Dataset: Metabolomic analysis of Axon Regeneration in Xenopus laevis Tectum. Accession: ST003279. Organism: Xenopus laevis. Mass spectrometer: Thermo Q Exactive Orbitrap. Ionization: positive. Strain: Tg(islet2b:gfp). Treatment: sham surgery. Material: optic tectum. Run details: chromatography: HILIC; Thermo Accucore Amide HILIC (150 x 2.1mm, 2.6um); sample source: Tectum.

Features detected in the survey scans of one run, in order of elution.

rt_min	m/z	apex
3.10	326.3768	3.9e5
3.10	83.0563	3.3e5
3.10	105.1104	3.1e5
3.10	244.1898	3.0e5
3.10	87.1001	2.9e5
3.10	83.0810	1.1e5
3.10	313.3645	1.0e5
3.10	336.2422	9.8e4
3.10	362.2463	8.7e4
3.10	378.1966	8.0e4
3.12	176.0912	1.2e5
3.12	162.0755	7.2e4
3.14	813.5228	2.2e5
3.14	811.5070	1.1e5
3.15	336.2359	3.4e5
3.15	354.4079	2.4e5
3.15	166.0718	2.1e5
3.15	635.3645	9.5e4
3.15	772.5245	8.4e4
3.15	301.2919	7.2e4
3.15	362.3038	6.9e4
3.17	272.2573	9.5e5
3.17	298.3456	7.3e5
3.17	340.3924	5.0e5
3.17	312.3612	4.2e5
3.17	599.3878	2.7e5
3.17	576.4305	6.7e4
3.19	178.0717	7.9e5
3.19	83.0622	6.0e5
3.19	776.5562	4.8e5
3.19	138.0487	4.6e5
3.19	790.5353	4.0e5
3.19	839.5390	3.4e5
3.19	864.5504	1.1e5
3.24	770.4362	1.2e5
3.26	530.2857	6.7e5
3.26	812.5196	4.8e5
3.26	838.5320	4.4e5
3.26	528.2700	3.1e5
3.26	810.5038	2.4e5
3.26	810.4675	1.7e5
3.26	167.0922	1.7e5
3.26	690.3740	1.6e5
3.26	650.3428	1.5e5
3.26	273.2607	1.4e5
3.26	730.4051	1.2e5
3.26	684.3481	7.7e4
3.27	115.0501	8.0e4
3.27	318.2174	7.4e4
3.27	204.0860	7.0e4
3.29	748.5248	9.3e5
3.29	139.0691	1.3e5
3.29	164.0912	1.3e5
3.33	346.3091	9.3e5
3.33	268.2108	8.2e5
3.33	239.1480	8.0e5
3.33	462.3480	7.6e5
3.33	432.2365	7.2e5
3.33	139.1226	6.8e5
3.33	111.0917	6.7e5
3.33	137.0647	6.5e5
3.33	476.3049	6.4e5
3.33	314.3041	6.2e5
3.33	578.9035	6.0e5
3.33	566.3435	5.9e5
3.33	708.5088	5.8e5
3.33	522.3174	5.7e5
3.33	680.4779	5.4e5
3.33	233.2005	5.2e5
3.33	478.2913	5.1e5
3.33	610.3695	4.8e5
3.33	173.1068	4.7e5
3.33	348.3248	4.7e5
3.33	301.3283	4.6e5
3.33	282.3146	4.5e5
3.33	79.9901	4.4e5
3.33	334.3365	4.2e5
3.33	312.2885	4.0e5
3.33	664.4609	4.0e5
3.33	520.3309	3.8e5
3.33	108.0574	3.7e5
3.33	328.2317	3.5e5
3.33	353.1440	3.5e5
3.33	399.2491	3.4e5
3.33	374.3403	3.4e5
3.33	698.4216	3.0e5
3.33	564.3571	3.0e5
3.33	263.0880	2.9e5
3.33	708.4867	2.8e5
3.33	179.0632	2.7e5
3.33	394.3513	2.5e5
3.33	320.2935	2.5e5
3.33	468.4394	2.4e5
3.33	270.2782	2.4e5
3.33	489.3598	2.2e5
3.33	242.2834	2.1e5
3.33	160.1327	2.1e5
3.33	217.1040	2.1e5
3.33	550.8723	2.0e5
3.33	153.1381	2.0e5
3.33	283.1740	2.0e5
3.33	134.0790	2.0e5
3.33	608.3827	1.9e5
3.33	533.3859	1.9e5
3.33	199.0005	1.9e5
3.33	91.0544	1.8e5
3.33	568.3402	1.8e5
3.33	621.4380	1.8e5
3.33	445.3337	1.7e5
3.33	742.4480	1.7e5
3.33	228.2315	1.7e5
3.33	338.2596	1.6e5
3.33	144.1379	1.6e5
3.33	560.8934	1.6e5
3.33	380.3357	1.6e5
3.33	376.3560	1.6e5
3.33	612.3662	1.6e5
3.33	597.8976	1.4e5
3.33	326.2524	1.4e5
3.33	203.9948	1.4e5
3.33	786.4739	1.4e5
3.33	752.5125	1.3e5
3.33	595.9296	1.2e5
3.33	576.9078	1.2e5
3.33	655.3985	1.2e5
3.33	452.3201	1.2e5
3.33	740.4612	1.1e5
3.33	327.3802	1.1e5
3.33	158.1171	1.1e5
3.33	107.0604	1.0e5
3.33	240.1432	9.6e4
3.33	216.1588	9.2e4
3.33	593.9036	8.4e4
3.33	199.1004	8.4e4
3.33	172.1326	7.4e4
3.33	144.1015	6.8e4
3.34	100.0394	2.9e5
3.34	108.0682	1.1e5
3.36	179.0688	1.3e5
3.38	95.0242	8.5e5
3.38	155.0752	7.0e5
3.38	752.5575	5.6e5
3.38	726.5409	4.5e5
3.38	96.0558	4.3e5
3.38	762.5042	3.1e5
3.38	724.5252	2.8e5
3.38	155.0688	2.4e5
3.38	67.0296	1.9e5
3.38	736.4885	1.8e5
3.38	778.5726	1.7e5
3.38	119.1444	6.7e4
3.40	159.0272	4.2e5
3.40	200.0536	1.8e5
3.40	274.0805	8.4e4
3.43	88.1124	5.7e5
3.43	460.2675	3.1e5
3.43	79.9901	2.7e5
3.43	432.2364	2.5e5
3.43	206.0821	1.6e5
3.43	77.0713	1.5e5
3.43	143.1175	7.4e4
3.43	200.9960	7.1e4
3.43	327.2994	6.8e4
3.45	256.1744	9.4e5
3.45	272.0992	9.2e5
3.45	344.2265	9.1e5
3.45	305.3020	7.8e5
3.45	324.1499	7.3e5
3.45	272.2573	7.1e5
3.45	388.2525	6.5e5
3.45	298.3456	5.7e5
3.45	346.3090	5.3e5
3.45	177.0877	5.2e5
3.45	340.3924	4.4e5
3.45	137.0646	4.0e5
3.45	312.3612	3.8e5
3.45	532.3824	3.7e5
3.45	576.4084	3.6e5
3.45	326.3768	3.0e5
3.45	270.3144	3.0e5
3.45	488.3562	2.9e5
3.45	620.4345	2.8e5
3.45	599.3878	2.8e5
3.45	566.3432	2.6e5
3.45	336.2359	2.6e5
3.45	239.1480	2.4e5
3.45	610.3693	2.3e5
3.45	444.3303	2.1e5
3.45	374.3402	1.8e5
3.45	522.3173	1.8e5
3.45	440.2659	1.7e5
3.45	654.3954	1.7e5
3.45	137.0582	1.6e5
3.45	240.1797	1.6e5
3.45	354.4080	1.6e5
3.45	330.1985	1.5e5
3.45	284.2055	1.5e5
3.45	196.0032	1.5e5
3.45	167.0922	1.5e5
3.45	400.3043	1.4e5
3.45	698.4216	1.3e5
3.45	708.4864	1.3e5
3.45	244.1898	1.2e5
3.45	350.3251	1.1e5
3.45	310.2211	1.0e5
3.45	457.2924	9.6e4
3.45	304.2471	9.2e4
3.45	217.0770	7.5e4
3.47	284.3223	2.0e5
3.48	810.5038	3.0e5
3.48	111.0553	1.7e5
3.48	300.2885	1.6e5
3.48	690.3737	6.9e4
3.50	776.5571	8.6e5
3.50	812.5199	5.4e5
3.50	722.5093	2.0e5
3.50	283.1934	1.6e5
3.50	299.3490	1.4e5
3.50	746.5090	1.2e5
3.50	384.3456	1.1e5
3.50	864.5503	1.0e5
3.50	772.5243	9.2e4
3.50	195.0983	9.0e4
3.50	784.4873	8.7e4
3.50	183.1001	7.8e4
3.50	83.3924	6.8e4
3.52	528.2700	4.8e5
3.52	725.5283	1.1e5
3.52	698.5092	7.9e4
3.54	134.0808	2.7e5
3.54	112.0505	8.1e4
3.54	86.0592	7.0e4
3.55	788.5198	1.3e5
3.55	88.1717	6.7e4
3.55	106.0526	6.7e4
3.57	137.0485	2.8e5
3.57	506.2859	1.6e5
3.57	137.0499	1.4e5
3.57	556.3015	1.3e5
3.57	84.9456	1.1e5
3.59	481.2736	1.1e5
3.61	854.5666	8.4e5
3.61	236.1498	2.5e5
3.62	83.0563	3.1e5
3.62	736.4884	8.1e4
3.62	402.3562	7.5e4
3.64	175.0011	2.4e5
3.66	532.3014	1.6e5
3.66	315.3075	1.0e5
3.66	754.5717	8.4e4
3.66	778.5608	6.9e4
3.68	288.2885	8.5e5
3.68	508.3015	6.1e5
3.68	313.3200	4.8e5
3.68	480.2703	4.3e5
3.68	348.3247	4.2e5
3.68	233.2004	4.1e5
3.68	258.2782	3.8e5
3.68	316.3198	3.3e5
3.68	286.3092	3.2e5
3.68	230.2470	3.0e5
3.68	282.3145	2.5e5
3.68	318.2780	2.4e5
3.68	388.2401	2.3e5
3.68	366.2907	2.3e5
3.68	702.5416	2.1e5
3.68	242.2833	2.1e5
3.68	342.3353	1.9e5
3.68	244.2626	1.4e5
3.68	214.2521	1.3e5
3.68	306.3054	1.2e5
3.68	84.9457	1.2e5
3.68	600.3912	1.2e5
3.68	362.3038	9.7e4
3.68	200.2366	9.6e4
3.68	558.3170	9.0e4
3.68	286.2729	8.4e4
3.68	371.3253	8.3e4
3.68	674.5094	7.6e4
3.68	226.1277	6.7e4
3.69	87.0623	7.7e4
3.73	156.1378	2.4e5
3.73	482.2859	1.1e5
3.73	85.0400	7.2e4
3.73	178.1068	6.7e4
3.73	208.1536	6.7e4
3.75	879.5693	5.7e5
3.75	852.5502	4.3e5
3.75	228.2314	3.3e5
3.75	124.0867	2.1e5
3.75	716.5196	1.0e5
3.75	534.3171	9.0e4
3.75	89.8413	8.5e4
3.75	452.2659	7.7e4
3.76	81.0463	1.2e5
3.76	83.0698	1.1e5
3.78	84.0578	6.9e5
3.78	136.0753	6.6e4
3.80	84.5081	6.9e5
3.80	86.9508	2.3e5
3.80	84.5074	2.1e5
3.80	107.0604	8.4e4
3.80	81.1697	7.9e4
3.82	81.3936	8.8e5
3.82	830.5665	2.6e5
3.82	81.3930	2.5e5
3.82	92.5080	1.2e5
3.82	87.3987	6.9e4
3.83	86.8383	1.0e5
3.85	82.9548	1.3e5
3.85	87.0623	1.2e5
3.87	790.5715	3.7e5
3.87	766.5722	3.2e5
3.87	89.8413	1.5e5
3.87	728.5195	1.4e5
3.87	81.1696	1.3e5
3.89	272.1845	7.1e5
3.89	348.2090	5.4e5
3.89	855.5696	4.3e5
3.89	86.9508	3.3e5
3.89	780.5149	2.8e5
3.89	620.3899	2.4e5
3.89	764.5559	2.3e5
3.89	740.4838	2.1e5
3.89	660.4208	2.1e5
3.89	742.5721	1.9e5
3.89	880.5766	1.5e5
3.89	84.7311	1.4e5
3.89	84.3957	1.2e5
3.89	87.3987	1.2e5
3.89	816.5871	1.2e5
3.89	86.9501	1.1e5
3.89	89.3935	9.9e4
3.89	89.9529	8.2e4
3.89	806.5272	8.1e4
3.89	90.0653	7.6e4
3.89	184.0721	7.4e4
3.89	87.7038	6.7e4
3.90	700.4526	2.1e5
3.90	634.4054	1.3e5
3.90	714.4673	1.1e5
3.92	778.5353	9.8e5
3.92	719.5753	8.8e5
3.92	89.6175	8.8e5
3.92	772.6189	8.7e5
3.92	794.6038	8.4e5
3.92	84.6197	8.3e5
3.92	81.5052	7.6e5
3.92	716.5562	7.2e5
3.92	756.5513	6.8e5
3.92	89.7290	4.4e5
3.92	84.2842	3.9e5
3.92	86.7269	3.0e5
3.92	89.6167	2.9e5
3.92	754.5353	2.8e5
3.92	744.5518	2.6e5
3.92	84.6190	2.5e5
3.92	772.5822	2.3e5
3.92	81.5045	2.3e5
3.92	718.5370	2.2e5
3.92	81.6176	2.1e5
3.92	770.6036	2.0e5
3.92	831.5700	1.7e5
3.92	828.5501	1.7e5
3.92	81.6166	1.7e5
3.92	767.5749	1.6e5
3.92	690.5406	1.6e5
3.92	81.1697	1.6e5
3.92	92.5081	1.5e5
3.92	86.8384	1.5e5
3.92	89.7282	1.5e5
3.92	87.0623	1.5e5
3.92	92.7320	1.4e5
3.92	749.6124	1.2e5
3.92	84.2835	1.2e5
3.92	818.5664	9.8e4
3.92	802.5349	8.8e4
3.92	92.6195	8.7e4
3.92	183.1358	8.4e4
3.92	795.5694	7.7e4
3.92	371.3255	7.5e4
3.92	92.8435	7.2e4
3.94	746.5675	7.7e5
3.94	791.5751	2.4e5
3.94	765.5595	1.4e5
3.94	674.4365	1.4e5
3.94	89.8405	1.3e5
3.94	856.5783	1.3e5
3.94	774.5983	1.0e5
3.94	761.6170	8.9e4
3.94	522.3171	8.1e4
3.94	729.5232	7.9e4
3.94	678.5043	6.7e4
3.96	81.6171	9.8e4
3.97	812.6033	2.6e5
3.97	720.5523	1.2e5
3.97	369.3825	1.0e5
3.97	229.1328	9.7e4
3.97	758.6026	9.3e4
3.99	736.5742	5.0e5
